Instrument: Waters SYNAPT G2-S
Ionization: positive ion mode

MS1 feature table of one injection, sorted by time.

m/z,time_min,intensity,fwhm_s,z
112.076,2.37,5.3e2,34,-
349.047,2.37,5.2e2,8,-
190.107,2.37,4.9e2,12,-
802.213,2.37,4.8e2,13,-
134.070,2.37,4.8e2,10,-
204.069,2.37,4.4e2,29,-
190.144,2.37,4.1e2,16,-
218.138,2.39,1.4e3,7,-
355.045,2.39,1.2e3,25,-
314.091,2.39,5.6e2,22,-
127.030,2.39,5.3e2,18,-
283.133,2.39,5.1e2,12,-
249.057,2.41,8.4e2,11,-
148.533,2.41,5.1e2,17,-
497.118,2.41,5.1e2,21,-
368.169,2.41,4.2e2,25,-
187.072,2.41,3.9e2,25,-
257.030,2.43,1.7e3,19,-
178.024,2.43,1.1e3,15,-
348.045,2.43,1.1e3,25,-
134.096,2.43,1.0e3,30,-
186.076,2.43,8.8e2,15,-
205.097,2.43,7.6e2,26,-
257.046,2.43,7.2e2,14,-
364.023,2.43,7.0e2,11,-
281.051,2.43,6.5e2,34,-
310.163,2.43,4.8e2,8,-
800.740,2.43,3.8e2,13,-
633.180,2.45,1.9e3,17,-
791.226,2.45,1.1e3,12,2
143.041,2.45,1.0e3,22,-
219.113,2.45,8.4e2,24,-
299.159,2.45,7.3e2,11,-
712.200,2.45,5.8e2,11,2
111.092,2.45,5.0e2,23,-
261.124,2.45,4.5e2,31,-
283.073,2.45,4.3e2,7,-
239.139,2.47,9.8e2,34,-
486.122,2.47,4.1e2,31,-
350.042,2.47,4.0e2,11,-
799.737,2.49,1.1e3,15,2
282.134,2.49,1.0e3,16,-
688.198,2.49,5.9e2,46,-
242.054,2.49,5.5e2,22,-
513.097,2.49,4.8e2,9,-
655.162,2.49,3.7e2,21,-
339.064,2.51,1.8e3,30,-
720.715,2.51,9.3e2,23,2
168.065,2.51,4.6e2,18,-
267.134,2.51,4.5e2,8,-
283.122,2.51,4.5e2,9,-
265.154,2.51,4.2e2,23,-
133.032,2.51,4.2e2,35,-
761.217,2.52,1.3e3,35,-
230.138,2.52,5.4e2,30,-
152.071,2.54,1.4e3,36,-
182.082,2.54,5.0e2,14,-
164.056,2.54,4.6e2,18,-
146.096,2.54,4.2e2,32,-
612.181,2.56,1.2e3,23,1
140.107,2.56,5.9e2,21,-
651.208,2.56,5.1e2,16,-
513.090,2.56,4.9e2,11,-
391.016,2.56,4.0e2,10,-
130.086,2.57,7.0e2,6,-
309.144,2.57,6.5e2,10,-
836.235,2.57,6.4e2,38,-
160.054,2.57,5.4e2,23,-
178.026,2.57,4.1e2,6,-
113.023,2.59,1.1e3,32,-
687.194,2.59,8.7e2,14,-
148.112,2.59,8.5e2,20,-
762.217,2.59,7.9e2,39,-
160.076,2.59,6.9e2,15,-
335.124,2.59,6.4e2,15,-
145.029,2.59,4.9e2,42,-
641.694,2.59,4.2e2,21,-
687.203,2.61,9.4e2,15,-
191.118,2.61,8.7e2,23,-
178.088,2.61,7.5e2,11,-
375.040,2.61,6.9e2,14,-
283.127,2.61,5.7e2,4,-
226.038,2.61,4.6e2,17,-
234.149,2.63,1.8e3,5,-
186.112,2.63,1.6e3,11,1
192.102,2.63,1.3e3,26,-
128.070,2.63,6.3e2,47,-
160.043,2.63,5.8e2,7,-
233.127,2.63,5.5e2,26,-
650.707,2.63,5.3e2,8,2
105.070,2.63,3.8e2,63,-
237.123,2.64,1.6e3,26,-
116.046,2.64,1.1e3,25,-
808.750,2.64,8.8e2,11,2
255.133,2.64,7.2e2,19,-
191.106,2.64,6.4e2,10,-
834.751,2.64,6.2e2,10,-
183.069,2.64,5.0e2,23,-
739.694,2.64,4.0e2,9,-
188.092,2.64,3.7e2,11,-
